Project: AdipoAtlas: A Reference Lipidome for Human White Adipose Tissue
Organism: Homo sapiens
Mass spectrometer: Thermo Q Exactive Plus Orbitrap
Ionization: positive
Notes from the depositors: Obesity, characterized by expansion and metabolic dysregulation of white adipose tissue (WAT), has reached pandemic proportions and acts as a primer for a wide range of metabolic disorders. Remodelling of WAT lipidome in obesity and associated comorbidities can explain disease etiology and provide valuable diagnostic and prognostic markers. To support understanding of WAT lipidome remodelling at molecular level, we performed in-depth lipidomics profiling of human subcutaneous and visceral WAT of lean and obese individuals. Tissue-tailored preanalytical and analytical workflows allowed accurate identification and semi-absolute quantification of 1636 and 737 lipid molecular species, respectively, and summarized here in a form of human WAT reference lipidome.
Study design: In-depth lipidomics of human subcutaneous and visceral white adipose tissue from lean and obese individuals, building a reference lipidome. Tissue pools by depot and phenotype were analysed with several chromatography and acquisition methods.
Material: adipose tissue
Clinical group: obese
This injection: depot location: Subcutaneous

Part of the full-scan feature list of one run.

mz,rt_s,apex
269.088,77,3.1e6
436.309,77,2.7e6
419.317,77,1.7e6
380.229,77,1.7e6
268.104,77,1.5e6
504.346,77,1.3e6
426.808,77,1.2e6
426.325,77,1.1e6
971.730,77,1.0e6
461.364,77,9.6e5
429.253,77,9.2e5
182.093,77,8.9e5
986.721,77,7.9e5
177.055,77,5.8e5
476.351,77,5.0e5
433.332,77,4.8e5
462.837,77,4.7e5
722.999,77,4.4e5
942.695,78,3.0e6
266.173,78,2.3e6
348.211,78,1.7e6
968.711,78,1.4e6
185.129,78,1.3e6
834.579,78,8.6e5
447.348,78,8.0e5
854.584,78,6.5e5
499.392,78,6.0e5
518.362,78,5.4e5
279.155,78,5.1e5
365.158,79,2.5e6
278.190,79,1.6e6
301.266,79,1.6e6
477.231,79,1.5e6
372.259,79,1.1e6
249.158,79,8.9e5
229.143,79,5.2e5
369.352,79,5.1e5
255.159,79,1.7e6
272.186,79,1.4e6
330.212,79,5.9e5
970.727,80,1.7e6
462.335,80,1.1e6
548.328,80,6.5e5
700.485,80,5.0e5
426.826,80,4.7e5
918.695,80,4.5e5
374.579,80,4.4e5
164.101,81,4.5e5
365.158,81,2.7e6
251.201,81,2.3e6
246.170,81,2.1e6
477.231,81,2.0e6
416.228,81,1.4e6
227.128,81,1.2e6
372.259,81,1.2e6
238.165,81,8.3e5
820.600,81,6.7e5
251.126,81,5.2e5
243.120,81,4.4e5
213.112,82,7.3e5
483.377,84,9.0e5
212.165,84,8.5e5
230.175,84,7.2e5
229.144,84,6.9e5
208.100,84,5.3e5
448.320,85,2.5e6
458.322,85,2.0e6
526.359,85,7.8e5
247.154,85,7.8e5
469.361,85,5.9e5
245.139,85,4.7e5
441.330,85,1.4e6
192.160,85,4.9e5
179.093,87,1.1e6
323.182,87,5.3e5
409.184,88,3.4e6
521.258,88,2.5e6
246.207,88,2.2e6
371.228,88,2.0e6
477.231,88,1.7e6
274.274,88,1.6e6
266.165,88,1.5e6
349.184,88,1.4e6
175.098,88,1.3e6
416.286,88,1.1e6
526.293,88,1.1e6
177.114,88,1.1e6
794.571,88,9.6e5
152.082,88,9.3e5
792.554,88,8.4e5
767.542,88,7.9e5
878.605,88,7.7e5
204.125,88,7.1e5
188.093,88,6.5e5
962.722,88,6.3e5
544.304,88,6.3e5
898.610,88,6.3e5
920.711,88,5.7e5
365.158,88,5.7e5
200.093,88,5.3e5
